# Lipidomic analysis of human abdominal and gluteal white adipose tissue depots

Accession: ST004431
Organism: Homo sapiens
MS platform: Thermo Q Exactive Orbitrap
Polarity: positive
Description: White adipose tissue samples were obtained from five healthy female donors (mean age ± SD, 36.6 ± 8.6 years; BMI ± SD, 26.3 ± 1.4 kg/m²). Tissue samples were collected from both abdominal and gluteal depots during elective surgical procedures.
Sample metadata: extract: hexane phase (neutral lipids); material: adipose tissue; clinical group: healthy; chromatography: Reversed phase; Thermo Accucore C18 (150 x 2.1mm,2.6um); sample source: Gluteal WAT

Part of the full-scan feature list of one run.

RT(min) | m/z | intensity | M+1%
3.84 | 602.4455 | 5.7e4 | -
3.88 | 384.3118 | 3.2e5 | -
3.88 | 418.3175 | 2.9e5 | -
3.88 | 484.4376 | 1.7e5 | -
3.88 | 446.3488 | 1.1e5 | -
3.88 | 638.3103 | 7.9e4 | -
3.88 | 376.3264 | 7.1e4 | -
3.88 | 340.3583 | 6.3e4 | -
3.92 | 353.3424 | 2.1e5 | -
3.92 | 398.4005 | 1.0e5 | -
3.92 | 370.3692 | 8.3e4 | -
3.92 | 385.8738 | 4.9e4 | -
3.97 | 350.3273 | 3.6e5 | -
3.97 | 392.2659 | 2.0e5 | -
3.97 | 580.4344 | 6.5e4 | -
4.01 | 256.2642 | 2.5e5 | -
4.01 | 652.5534 | 6.2e4 | -
4.06 | 682.3649 | 3.3e5 | 38
4.06 | 298.3476 | 2.3e5 | -
4.06 | 628.5000 | 8.8e4 | -
4.10 | 358.3688 | 6.0e5 | 24
4.10 | 554.1776 | 5.9e5 | 49
4.10 | 399.1790 | 5.6e5 | 22
4.10 | 407.2846 | 5.2e5 | -
4.10 | 300.2905 | 5.0e5 | 21
4.10 | 352.2467 | 2.0e5 | -
4.10 | 262.8886 | 1.0e5 | -
4.10 | 327.2173 | 8.2e4 | -
4.10 | 304.8963 | 8.0e4 | -
4.10 | 499.0802 | 7.4e4 | -
4.10 | 429.2621 | 7.2e4 | -
4.10 | 601.5243 | 5.3e4 | -
4.15 | 518.3705 | 2.6e5 | -
4.15 | 371.1022 | 2.0e5 | -
4.15 | 313.3666 | 1.1e5 | -
4.15 | 368.2207 | 1.0e5 | -
4.15 | 374.0641 | 5.9e4 | -
4.15 | 672.5263 | 5.4e4 | -
4.19 | 430.3904 | 5.0e5 | -
4.19 | 712.0086 | 1.0e5 | -
4.19 | 734.0214 | 5.7e4 | -
4.23 | 497.4256 | 9.3e4 | -
4.23 | 466.4117 | 8.0e4 | -
4.23 | 314.3425 | 6.0e4 | -
4.23 | 369.3849 | 5.8e4 | -
4.23 | 342.3739 | 5.5e4 | -
4.28 | 408.2865 | 9.2e4 | -
4.28 | 476.3599 | 8.4e4 | -
4.28 | 388.3947 | 5.4e4 | -
4.28 | 528.4263 | 5.3e4 | -
4.32 | 535.4020 | 4.4e5 | -
4.32 | 452.3959 | 3.7e5 | 28
4.32 | 667.4806 | 2.3e5 | 80
4.32 | 689.4937 | 1.7e5 | 72
4.32 | 711.5068 | 1.3e5 | -
4.32 | 733.5204 | 8.5e4 | -
4.32 | 302.2333 | 6.2e4 | -
4.32 | 768.7063 | 5.1e4 | -
4.37 | 645.4675 | 3.0e5 | 69
4.37 | 282.2799 | 1.0e5 | -
4.37 | 280.8910 | 7.1e4 | -
4.37 | 279.1808 | 6.9e4 | -
4.37 | 415.1068 | 6.6e4 | -
4.37 | 680.4826 | 6.4e4 | -
4.37 | 425.3673 | 6.0e4 | -
4.37 | 372.0670 | 5.5e4 | -
4.37 | 836.7359 | 5.5e4 | -
4.41 | 586.5427 | 6.9e4 | -
4.41 | 563.7394 | 6.4e4 | -
4.46 | 504.3248 | 4.3e5 | -
4.46 | 408.3695 | 4.1e5 | 20
4.46 | 623.4544 | 3.1e5 | 72
4.46 | 393.2909 | 1.7e5 | -
4.46 | 391.3425 | 1.1e5 | -
4.46 | 400.3797 | 7.6e4 | -
4.46 | 358.1513 | 6.9e4 | -
4.46 | 964.7165 | 6.6e4 | -
4.46 | 493.1237 | 5.5e4 | -
4.46 | 447.8478 | 5.4e4 | -
4.50 | 601.4410 | 3.5e5 | 84
4.50 | 270.2798 | 1.5e5 | -
4.50 | 541.4518 | 7.5e4 | -
4.50 | 422.3853 | 7.4e4 | -
4.50 | 371.2804 | 6.7e4 | -
4.50 | 316.2853 | 5.9e4 | -
4.50 | 281.2119 | 5.7e4 | -
4.55 | 557.4149 | 4.5e5 | 60
4.55 | 363.2936 | 2.7e5 | -
4.55 | 458.4217 | 1.4e5 | -
4.55 | 469.8640 | 1.1e5 | -
4.55 | 668.4855 | 7.3e4 | -
4.55 | 572.4891 | 6.9e4 | -
4.55 | 385.2756 | 6.8e4 | -
4.55 | 618.3505 | 6.2e4 | -
4.55 | 328.0822 | 6.1e4 | -
4.59 | 364.3429 | 4.9e5 | -
4.59 | 579.4282 | 3.9e5 | 67
4.59 | 347.3164 | 2.9e5 | -
4.59 | 535.9037 | 2.4e5 | -
4.59 | 548.3950 | 2.0e5 | -
